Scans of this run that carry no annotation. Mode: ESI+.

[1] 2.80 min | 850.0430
807.999 [100] | 809.002 [29] | 245.935 [21] | 675.987 [21] | 850.051 [20] | 244.925 [7] | 810.012 [6] | 563.969 [6] | 358.938 [5] | 543.962 [5] | 676.981 [5] | 234.960 [5] | 246.918 [5] | 463.261 [4]

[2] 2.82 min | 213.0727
213.073 [100] | 193.081 [19] | 188.932 [15] | 184.029 [13] | 133.089 [10] | 162.000 [10] | 91.036 [9] | 102.970 [9] | 139.886 [9] | 99.985 [4]

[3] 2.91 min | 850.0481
808.001 [100] | 809.001 [18] | 245.937 [11] | 850.049 [8] | 299.930 [7] | 247.933 [6] | 451.968 [6] | 266.925 [4] | 243.935 [4] | 523.958 [4] | 246.920 [4] | 676.986 [4] | 462.006 [3] | 693.996 [3]

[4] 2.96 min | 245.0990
245.098 [100] | 226.179 [15] | 230.939 [11] | 239.918 [9] | 162.990 [8] | 139.075 [8] | 186.122 [8] | 134.994 [8] | 199.082 [7] | 83.085 [7] | 206.003 [7] | 81.070 [6] | 172.115 [5] | 124.083 [5]

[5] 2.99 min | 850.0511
808.001 [100] | 675.983 [14] | 850.040 [11] | 175.988 [10] | 809.015 [8] | 246.926 [7] | 655.970 [6] | 254.975 [5] | 317.944 [5] | 183.953 [5] | 247.934 [5] | 299.928 [4] | 248.918 [4] | 243.938 [4]

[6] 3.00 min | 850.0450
807.999 [100] | 245.936 [17] | 809.000 [14] | 675.989 [12] | 247.936 [8] | 850.042 [8] | 694.000 [7] | 182.968 [7] | 543.956 [6] | 319.935 [6] | 676.989 [6] | 208.965 [5] | 133.987 [5] | 695.981 [4]

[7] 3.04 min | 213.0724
213.073 [100] | 142.986 [20] | 195.121 [14] | 143.995 [11] | 180.017 [10] | 114.965 [9] | 144.989 [9] | 134.979 [9] | 170.915 [9] | 195.036 [8] | 206.978 [7] | 149.934 [6] | 178.993 [6]

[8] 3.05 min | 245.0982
245.098 [100] | 156.886 [7] | 106.084 [6] | 123.115 [5] | 148.086 [5] | 169.014 [5] | 229.017 [5] | 124.086 [5] | 88.078 [4] | 84.959 [4] | 174.894 [4] | 207.870 [4] | 145.015 [4] | 118.066 [3]

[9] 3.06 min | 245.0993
245.099 [100] | 205.128 [6] | 200.948 [5] | 211.123 [5] | 113.051 [5] | 187.086 [5] | 221.906 [4] | 221.022 [4] | 85.066 [4] | 200.004 [4] | 88.075 [3] | 243.076 [3]

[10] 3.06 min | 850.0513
808.002 [100] | 675.981 [18] | 850.049 [14] | 809.007 [13] | 236.959 [10] | 563.950 [7] | 319.933 [7] | 583.980 [7] | 290.938 [6] | 809.997 [6] | 245.937 [5] | 471.958 [5] | 267.997 [5] | 543.967 [5]

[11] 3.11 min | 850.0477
808.002 [100] | 675.983 [17] | 850.055 [13] | 245.939 [13] | 431.942 [11] | 809.018 [11] | 227.924 [7] | 243.948 [7] | 317.926 [6] | 471.954 [6] | 248.914 [5] | 811.004 [5] | 501.848 [5] | 429.948 [4]

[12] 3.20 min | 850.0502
808.004 [100] | 675.971 [11] | 808.994 [10] | 850.047 [9] | 655.968 [6] | 245.932 [6] | 246.921 [6] | 695.983 [5] | 391.959 [4] | 563.975 [4] | 676.019 [4] | 409.003 [4] | 248.917 [4] | 809.050 [4]

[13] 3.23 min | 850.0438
808.003 [100] | 809.002 [19] | 850.044 [13] | 182.972 [7] | 246.920 [7] | 563.964 [6] | 675.976 [5] | 451.956 [5] | 175.987 [5] | 245.944 [4] | 676.988 [4] | 194.003 [4] | 427.376 [4] | 809.999 [3]

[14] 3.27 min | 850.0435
808.002 [100] | 245.935 [21] | 675.991 [15] | 809.004 [15] | 246.922 [13] | 563.963 [12] | 247.932 [10] | 543.956 [8] | 319.933 [7] | 793.278 [6] | 635.953 [6] | 544.969 [6] | 173.010 [5] | 328.971 [5]

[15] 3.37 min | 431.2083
133.065 [100] | 297.137 [24] | 429.271 [12] | 366.343 [9] | 110.070 [9] | 298.145 [9] | 102.126 [9] | 125.018 [9] | 90.976 [9] | 193.086 [9] | 305.233 [8] | 301.882 [8] | 307.898 [8] | 387.008 [8]

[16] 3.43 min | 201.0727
201.073 [100] | 176.971 [35] | 158.959 [16] | 194.989 [13] | 159.019 [12] | 140.957 [9] | 91.049 [8] | 178.972 [8] | 137.130 [8] | 135.055 [7] | 182.959 [7] | 97.990 [7] | 156.064 [7] | 128.957 [5]

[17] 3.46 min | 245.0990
245.097 [100] | 88.076 [10] | 192.908 [6] | 239.923 [5] | 238.913 [5] | 202.981 [5] | 91.962 [4] | 203.216 [3]

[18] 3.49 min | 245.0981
245.098 [100] | 199.000 [10] | 224.068 [10] | 226.214 [9] | 143.995 [7] | 210.926 [7] | 205.128 [7]

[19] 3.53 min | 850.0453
808.001 [100] | 809.002 [22] | 850.051 [12] | 675.991 [9] | 245.934 [7] | 810.006 [5] | 234.958 [5] | 676.997 [4] | 583.982 [4] | 227.923 [4] | 340.919 [4] | 163.024 [4] | 376.192 [4] | 608.314 [4]

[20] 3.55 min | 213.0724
213.074 [100] | 195.120 [23] | 173.963 [19] | 81.068 [15] | 108.917 [15] | 125.982 [13] | 145.104 [13] | 168.916 [10] | 106.961 [7]

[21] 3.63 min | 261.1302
261.130 [100] | 259.109 [17] | 173.085 [9] | 167.107 [8] | 197.893 [7] | 190.087 [6] | 234.960 [5] | 249.095 [5] | 254.890 [4] | 236.948 [4] | 242.153 [4]

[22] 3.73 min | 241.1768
241.178 [100] | 223.127 [18] | 89.059 [17] | 235.028 [11] | 85.097 [9] | 212.917 [8] | 195.119 [7] | 133.084 [3]

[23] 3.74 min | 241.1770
241.178 [100] | 189.168 [11] | 183.042 [10] | 223.110 [9] | 133.086 [9] | 217.014 [8] | 90.061 [8] | 85.101 [8] | 147.104 [7] | 219.058 [6]

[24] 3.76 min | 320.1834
320.182 [100] | 171.140 [15] | 295.879 [12] | 237.163 [8] | 166.059 [7] | 136.127 [6] | 149.010 [6] | 251.189 [5] | 257.140 [5] | 308.882 [4] | 227.012 [4] | 237.097 [4] | 184.884 [3] | 202.110 [3]

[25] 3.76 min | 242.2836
242.282 [100] | 102.090 [11] | 218.120 [9] | 223.172 [7] | 198.218 [7] | 236.111 [6] | 210.859 [5] | 123.079 [4]

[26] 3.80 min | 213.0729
213.071 [100] | 84.958 [83] | 149.004 [49] | 166.874 [44] | 144.001 [41] | 201.925 [38] | 182.916 [35] | 194.121 [27]

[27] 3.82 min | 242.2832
242.282 [100] | 202.079 [12] | 115.039 [11] | 198.005 [11] | 99.118 [8]

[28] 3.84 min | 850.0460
808.000 [100] | 675.978 [17] | 809.007 [16] | 850.046 [16] | 563.975 [11] | 245.942 [11] | 543.969 [9] | 243.939 [8] | 232.919 [6] | 676.963 [5] | 319.937 [5] | 237.974 [5] | 523.947 [4] | 317.935 [4]

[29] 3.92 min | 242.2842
172.076 [100] | 213.159 [79] | 167.115 [69] | 85.103 [62] | 141.094 [60]

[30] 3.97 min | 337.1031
337.099 [100] | 266.982 [13] | 193.051 [10] | 83.018 [8] | 143.057 [8] | 149.066 [8] | 131.062 [8] | 238.945 [7] | 316.776 [7] | 306.867 [6] | 229.206 [6] | 203.170 [6] | 243.027 [6] | 331.920 [6]

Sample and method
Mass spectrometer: maXis
Study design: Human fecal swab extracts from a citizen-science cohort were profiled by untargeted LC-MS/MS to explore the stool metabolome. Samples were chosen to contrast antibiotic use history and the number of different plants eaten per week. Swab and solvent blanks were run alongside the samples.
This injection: run type: blank
Data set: AMG 500 09202016
Tags: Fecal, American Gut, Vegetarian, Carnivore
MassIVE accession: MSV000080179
